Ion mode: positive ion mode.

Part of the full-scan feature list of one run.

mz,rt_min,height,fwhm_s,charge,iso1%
1182.204,4.05,1.2e2,3,1,97
618.067,4.05,1.1e2,3,1,63
566.152,4.06,3.1e3,4,1,23
547.140,4.06,3.0e2,4,1,24
1129.294,4.06,1.8e2,2,1,64
1693.444,4.06,1.0e2,3,-,-
587.134,4.07,1.1e2,3,1,39
956.121,4.08,1.1e2,2,-,-
727.201,4.08,8.5e1,4,-,-
340.070,4.08,6.2e2,4,-,-
730.043,4.08,1.9e2,2,1,62
437.988,4.09,1.4e2,3,-,-
436.009,4.09,7.5e1,3,-,-
449.096,4.12,2.0e3,3,-,-
450.107,4.12,5.3e2,4,1,23
611.164,4.12,1.2e2,6,1,30
448.099,4.12,9.6e1,3,-,-
566.153,4.16,2.2e3,4,1,23
547.139,4.16,2.5e2,4,-,-
587.132,4.16,1.1e2,4,-,-
1129.301,4.16,1.0e2,2,-,-
618.064,4.16,1.0e2,5,-,-
664.068,4.16,7.8e1,4,-,-
1182.199,4.16,7.4e1,3,-,-
619.069,4.16,7.3e1,4,-,-
592.120,4.16,7.2e1,4,1,60
236.180,4.25,3.9e2,3,-,-
649.073,4.28,1.9e2,4,-,-
596.165,4.29,2.8e3,3,1,25
433.111,4.29,3.2e2,3,1,23
648.075,4.29,2.7e2,4,-,-
649.084,4.29,1.9e2,4,1,39
1242.228,4.29,1.6e2,3,-,-
617.145,4.29,1.4e2,4,1,33
480.219,4.33,3.2e2,3,1,33
595.165,4.38,4.1e2,4,-,-
757.191,4.39,5.5e3,3,1,34
565.155,4.39,1.9e2,4,-,-
760.211,4.39,1.4e2,3,-,-
179.068,4.39,1.0e2,2,-,-
811.119,4.39,7.9e1,3,1,31
787.203,4.41,3.9e3,3,1,37
482.236,4.41,3.2e2,3,1,24
678.079,4.41,1.7e2,3,-,-
626.175,4.42,2.7e3,3,1,24
679.086,4.42,1.3e2,3,-,-
463.121,4.43,1.6e2,3,1,19
679.092,4.43,1.4e2,5,-,-
647.156,4.43,1.1e2,4,-,-
535.141,4.45,2.7e2,3,1,25
480.221,4.46,3.1e2,3,1,29
482.234,4.49,2.2e2,3,1,26
683.144,4.52,3.4e2,4,1,30
433.109,4.56,4.3e2,3,1,27
787.206,4.59,1.2e2,4,1,38
347.166,4.63,1.4e2,2,-,-
339.070,4.64,3.1e2,4,-,-
503.188,4.65,4.2e2,3,1,29
311.126,4.65,1.4e2,2,-,-
538.220,4.65,1.1e2,4,-,-
520.194,4.65,1.0e2,3,-,-
358.143,4.65,9.2e1,3,-,-
593.149,4.66,1.4e2,3,-,-
323.128,4.66,1.0e2,2,-,-
757.195,4.67,2.9e2,5,1,34
147.043,4.68,2.0e2,4,-,-
787.209,4.68,9.9e1,4,1,45
463.120,4.71,3.9e2,4,1,23
449.105,4.73,3.1e2,4,1,23
595.158,4.73,7.4e1,12,-,-
339.071,4.74,1.5e2,5,-,-
321.059,4.77,1.1e2,3,-,-
147.044,4.84,1.2e2,3,-,-
375.008,4.84,7.9e1,3,-,-
801.217,4.85,6.0e3,3,1,34
855.130,4.85,7.2e1,3,-,-
741.197,4.86,4.9e3,3,1,35
772.210,4.87,3.2e3,4,1,24
331.078,4.87,5.8e2,3,-,-
493.130,4.87,5.6e2,4,1,27
793.187,4.87,9.5e1,5,-,-
824.121,4.88,1.2e2,4,-,-
332.087,4.88,1.0e2,4,-,-
825.127,4.89,1.1e2,3,-,-
655.183,4.91,3.1e2,3,1,37
515.150,4.95,1.8e2,2,-,-
639.186,5.03,1.3e3,4,1,30
113.962,5.03,7.5e1,6,-,-
577.149,5.09,5.2e2,4,1,29
625.173,5.12,3.0e2,4,-,-
741.198,5.12,5.8e2,4,1,40
569.185,5.13,7.9e1,3,-,-
771.207,5.16,3.8e2,4,1,42
801.223,5.16,1.0e2,4,1,40
353.083,5.23,3.2e2,7,1,13
859.179,5.26,1.0e2,4,-,-
1038.167,5.29,1.2e2,3,1,84
493.115,5.29,4.0e3,2,-,-
494.127,5.29,1.4e3,4,-,-
985.254,5.29,1.0e3,3,1,54
331.081,5.29,9.6e1,4,-,-
495.138,5.30,3.3e2,4,1,22
588.077,5.30,1.0e2,3,-,-
492.120,5.31,9.3e1,4,-,-
463.121,5.32,3.3e2,3,1,22
214.177,5.32,1.6e2,4,-,-
507.114,5.33,8.2e1,4,-,-
659.189,5.47,7.3e1,4,1,36
493.130,5.51,4.8e2,4,1,26
719.213,5.53,6.0e2,3,1,35
689.201,5.53,5.2e2,4,1,34
515.154,5.53,2.3e2,2,1,24
754.248,5.53,1.1e2,2,-,-
759.209,5.54,9.4e1,3,1,49
690.201,5.55,1.6e2,5,1,32
659.193,5.62,1.2e2,3,1,37
128.952,5.62,7.4e1,20,-,-
719.209,5.64,8.7e1,7,-,-
801.217,5.67,3.5e2,4,1,44
689.203,5.72,5.1e2,4,1,39
130.963,5.72,8.1e1,3,-,-
771.212,5.74,7.8e1,5,1,44
579.127,5.80,1.0e2,4,-,-
579.138,5.81,9.4e1,4,-,-
130.964,5.82,8.7e1,4,-,-
557.165,5.83,1.8e2,4,1,35
113.964,5.86,9.6e1,80,-,-
659.193,6.07,7.3e1,4,1,38
689.206,6.14,9.4e1,5,1,43
128.951,6.15,8.9e1,44,-,-
430.126,6.30,1.0e2,4,-,-
761.224,6.39,1.1e3,4,1,36
557.161,6.39,6.0e2,4,1,28
796.261,6.39,3.2e2,4,1,42
801.214,6.39,2.6e2,5,1,39
810.274,6.39,7.3e1,2,-,-
873.167,6.40,1.1e2,4,1,46
128.950,6.47,8.0e1,9,-,-
186.956,6.83,7.2e1,13,-,-
130.966,6.84,9.7e1,196,-,-
141.960,7.01,7.1e1,11,-,-
331.078,7.06,2.9e2,6,-,-
331.080,7.07,2.4e2,6,-,-
527.152,7.09,1.4e2,6,1,29
275.199,7.14,3.0e2,6,-,-
293.210,7.14,1.9e2,5,1,20
351.212,7.15,2.5e2,4,-,-
364.132,7.15,1.3e2,6,-,-
710.364,7.15,8.6e1,4,1,71
527.157,7.27,9.6e1,5,1,34
113.964,7.37,8.9e1,108,-,-
295.224,7.56,2.0e2,7,-,-
714.397,7.56,9.7e1,3,-,-
307.089,7.56,8.5e1,7,-,-
366.152,7.56,7.7e1,6,1,27
715.395,7.56,7.2e1,4,-,-
353.229,7.57,2.6e2,4,1,24
195.137,7.57,1.5e2,4,-,-
277.216,7.57,1.3e2,5,-,-
266.061,7.57,7.6e1,6,-,-
180.147,7.66,7.8e1,4,-,-
179.140,7.67,4.6e2,8,-,-
482.233,7.67,3.4e2,4,1,46
161.130,7.67,3.4e2,7,1,14
279.090,7.67,1.5e2,8,-,-
197.152,7.67,1.4e2,7,1,21
269.083,7.68,1.6e2,7,1,19
238.067,7.68,1.5e2,5,-,-
237.148,7.68,7.2e1,7,-,-
238.064,7.69,1.8e2,8,-,-
549.306,7.91,2.9e2,10,1,33
567.313,7.91,1.4e2,9,-,-
301.249,7.91,7.9e1,12,-,-
638.238,7.92,1.1e2,8,1,60
607.301,7.92,7.4e1,5,1,36
141.962,7.99,7.1e1,14,-,-
128.952,8.28,8.6e1,137,-,-
158.961,8.42,2.1e2,368,-,-
186.958,8.50,7.9e1,34,-,-
130.967,8.53,9.2e1,132,1,5
113.964,8.59,9.3e1,84,-,-
141.960,8.77,7.4e1,27,-,-
186.958,8.81,7.3e1,23,-,-
404.210,9.03,8.6e1,10,1,38
387.177,9.04,7.2e2,16,1,28
418.221,9.04,2.2e2,18,1,35
432.239,9.04,1.0e2,18,1,35
409.163,9.05,2.5e2,16,1,25
105.070,9.06,9.9e1,17,-,-
112.017,9.12,7.2e1,7,-,-
186.962,9.16,7.8e1,4,-,-
128.952,9.32,8.1e1,38,-,-
113.965,9.37,8.6e1,18,-,-
186.960,9.42,8.0e1,13,-,-
128.953,9.53,7.6e1,12,-,-
141.961,9.72,8.2e1,34,-,-
128.951,9.72,7.9e1,10,-,-
186.959,9.81,7.7e1,22,-,-
141.961,9.97,8.2e1,39,-,-
113.965,10.06,8.3e1,62,1,16
186.961,10.22,7.1e1,12,-,-
353.271,10.48,1.0e2,6,-,-
699.353,10.48,7.8e1,14,-,-
141.963,10.50,7.8e1,9,-,-
519.323,10.57,1.2e2,10,-,-
476.276,10.60,1.2e2,21,-,-
113.964,10.61,8.2e1,14,-,-
518.322,10.63,4.1e2,19,1,27
112.017,10.73,8.5e1,4,-,-
476.278,10.83,8.6e1,8,-,-
141.959,10.84,7.5e1,8,-,-
113.965,10.85,7.6e1,72,-,-
277.219,11.02,8.5e1,10,-,-
333.246,11.10,9.7e1,3,1,26
521.341,11.19,1.0e2,9,-,-
333.245,11.34,1.3e2,12,-,-
478.292,11.37,3.0e2,24,1,28
520.337,11.42,9.2e2,23,1,28
579.280,11.49,8.6e1,17,-,-
353.269,11.51,1.3e2,9,1,28
141.960,11.51,8.3e1,23,-,-
537.305,11.52,8.5e1,18,-,-
487.244,11.55,9.9e1,19,1,30
522.307,11.56,9.1e1,9,-,-
335.263,11.56,7.9e1,7,1,29
479.300,11.63,8.0e1,6,-,-
141.966,11.64,8.6e1,7,-,-
521.344,11.65,1.7e2,5,-,-
487.250,11.65,9.4e1,8,-,-
487.246,11.70,9.0e1,4,-,-
335.258,11.70,8.6e1,25,-,-
537.297,11.74,7.7e1,6,-,-
353.269,11.75,9.6e1,8,-,-
141.965,11.85,9.4e1,7,-,-
141.962,11.87,8.4e1,3,-,-
158.962,11.90,1.0e2,12,-,-
335.275,11.96,7.7e1,7,-,-
357.262,12.04,1.4e2,20,-,-
335.272,12.04,9.2e1,10,-,-
401.291,12.06,1.2e2,4,1,28
158.963,12.13,9.3e1,19,-,-
335.276,12.16,8.9e1,9,-,-
141.959,12.17,7.5e1,10,-,-
445.317,12.17,7.4e1,3,-,-
401.287,12.18,1.5e2,20,-,-
141.960,12.25,7.7e1,2,-,-
496.339,12.30,2.0e2,22,-,-
141.964,12.32,1.1e2,5,-,-
158.963,12.35,8.2e1,37,-,-
141.960,12.40,7.8e1,10,-,-
139.988,12.44,8.6e1,49,-,-
141.959,12.52,8.3e1,10,-,-
141.963,12.60,8.1e1,8,-,-
184.986,12.68,7.3e1,8,-,-
141.958,12.73,7.1e1,4,-,-
182.966,12.79,7.6e1,17,-,-
141.958,12.82,7.2e1,3,-,-
184.984,12.85,7.3e1,10,-,-
182.966,13.05,7.7e1,7,-,-
139.988,13.10,8.5e1,23,-,-
141.961,13.12,7.9e1,4,-,-
139.987,13.25,9.3e1,13,-,-
139.989,13.44,9.1e1,8,-,-
182.966,13.50,8.9e1,33,-,-
505.249,13.56,7.5e1,4,-,-
141.970,13.66,9.5e1,8,-,-
311.259,13.74,1.7e2,36,-,-
182.967,13.74,8.3e1,3,-,-
141.962,13.76,7.3e1,4,-,-
184.986,13.88,9.3e1,67,-,-
505.254,13.92,8.2e1,25,-,-
311.256,13.93,1.7e2,10,-,-
182.966,13.94,8.4e1,3,-,-
182.965,14.04,1.0e2,8,-,-
223.989,14.05,7.5e1,44,-,-
143.961,14.12,7.5e1,84,-,-
184.985,14.14,9.5e1,10,-,-
182.964,14.20,9.9e1,19,1,20
184.987,14.21,9.5e1,5,-,-
223.987,14.43,7.5e1,9,-,-
184.986,14.55,1.1e2,18,-,-
447.252,14.67,1.1e2,25,-,-
182.964,14.69,1.1e2,21,-,-
465.263,14.73,1.1e2,36,-,-
184.983,14.78,1.1e2,8,-,-
505.259,14.82,1.1e2,3,-,-
447.247,14.82,1.1e2,6,-,-
223.991,14.83,7.4e1,5,-,-
186.983,14.84,7.1e1,12,-,-
141.983,14.97,8.7e1,4,-,-
182.962,14.98,1.5e2,6,-,-
141.970,15.04,1.6e2,5,-,-
550.532,15.07,7.4e1,10,-,-
447.254,15.09,8.3e1,5,-,-
112.015,15.09,4.7e2,62,-,-
140.995,15.11,1.1e2,22,-,-
534.499,15.11,7.7e1,6,-,-
143.961,15.14,1.6e2,55,-,-
140.997,15.14,9.4e1,5,-,-
520.488,15.14,7.1e1,14,-,-
223.989,15.15,1.0e2,36,-,-
111.015,15.15,8.4e2,67,-,-
139.988,15.15,2.3e2,60,-,-
186.979,15.15,9.1e1,13,1,17
113.016,15.16,1.1e2,49,-,-
100.012,15.17,7.2e1,42,-,-
111.521,15.18,1.7e2,52,-,-
524.522,15.18,7.2e1,11,-,-
141.969,15.20,1.9e2,5,-,-
112.518,15.20,9.5e1,49,-,-
536.520,15.20,8.1e1,13,-,-
100.508,15.21,2.5e2,50,-,-
562.531,15.22,7.8e1,11,1,39
184.985,15.24,1.7e2,78,-,-
540.548,15.24,7.2e1,8,-,-
508.484,15.25,7.5e1,7,-,-
505.253,15.29,1.8e2,53,-,-
510.506,15.31,8.2e1,8,-,-
554.555,15.31,7.6e1,6,-,-
182.966,15.33,1.5e2,62,-,-
576.550,15.33,7.2e1,19,-,-
110.018,15.34,1.0e2,67,-,-
548.516,15.34,9.9e1,55,-,-
141.968,15.37,2.3e2,2,-,-
186.979,15.38,8.3e1,15,-,-
576.542,15.42,8.7e1,4,-,-
604.574,15.42,7.4e1,4,-,-
590.565,15.47,8.4e1,28,1,43
526.530,15.47,7.5e1,26,-,-
606.592,15.47,8.2e1,5,-,-
141.967,15.50,1.9e2,9,-,-
594.592,15.52,8.6e1,21,-,-
510.502,15.52,8.4e1,20,-,-
536.516,15.53,1.1e2,57,-,-
618.599,15.56,7.2e1,10,1,52
606.597,15.58,7.5e1,6,-,-
550.533,15.58,1.2e2,32,-,-
608.614,15.59,7.6e1,5,-,-
534.502,15.60,7.7e1,7,1,53
223.988,15.61,8.5e1,27,-,-
562.531,15.63,1.1e2,23,-,-
524.517,15.64,1.0e2,48,1,47
606.601,15.64,9.6e1,2,-,-
608.606,15.66,8.1e1,21,-,-
522.501,15.67,8.7e1,69,-,-
338.341,15.68,2.2e2,10,-,-
406.329,15.69,3.8e2,11,1,31
101.071,15.69,1.1e2,27,-,-
384.349,15.69,9.5e1,8,-,-
592.575,15.70,1.2e2,10,-,-
550.531,15.71,1.2e2,45,-,-
554.563,15.72,9.9e1,26,-,-
608.612,15.72,8.7e1,6,-,-
580.575,15.73,1.3e2,10,-,-
143.958,15.73,9.0e1,6,-,-
538.533,15.74,1.1e2,7,-,-
632.609,15.75,8.1e1,30,-,-
588.551,15.75,7.9e1,22,-,-
552.548,15.75,1.3e2,38,-,-
606.591,15.76,9.5e1,8,-,-
540.543,15.77,8.9e1,5,-,-
538.538,15.78,1.1e2,5,-,-
604.577,15.79,1.0e2,23,-,-
602.560,15.79,7.6e1,15,-,-
602.568,15.80,8.3e1,5,-,-
510.499,15.80,8.0e1,31,-,-
538.532,15.80,1.1e2,13,-,-
590.562,15.82,1.1e2,7,-,-
141.957,15.82,9.6e1,4,-,-
182.965,15.82,9.3e1,6,-,-
143.960,15.82,9.1e1,15,-,-
140.993,15.82,7.2e1,7,-,-
566.563,15.83,1.4e2,33,1,53
588.551,15.84,7.9e1,8,-,-
540.549,15.85,9.3e1,59,-,-
648.638,15.86,7.7e1,10,-,-
588.542,15.87,7.3e1,7,1,54
568.582,15.88,1.0e2,9,-,-
618.595,15.88,1.0e2,23,-,-
182.970,15.89,9.1e1,7,-,-
604.582,15.90,9.8e1,9,-,-
552.546,15.91,1.3e2,8,1,50
608.604,15.91,1.0e2,8,-,-
590.563,15.92,1.1e2,25,1,48
588.542,15.92,7.5e1,4,-,-
576.547,15.93,1.1e2,34,1,48
548.512,15.93,7.8e1,5,-,-
620.606,15.96,9.5e1,4,-,-
566.564,15.97,1.4e2,21,-,-
590.556,15.97,1.2e2,4,-,-
562.530,15.97,1.0e2,17,1,45
636.635,15.97,8.1e1,10,-,-
574.532,15.97,8.1e1,14,-,-
284.292,15.97,7.5e1,5,-,-
564.547,15.98,1.3e2,41,-,-
141.959,15.98,1.1e2,7,-,-
648.638,15.99,8.0e1,38,-,-
646.628,15.99,7.4e1,11,-,-
538.530,16.00,1.0e2,13,-,-
548.519,16.00,8.2e1,16,-,-
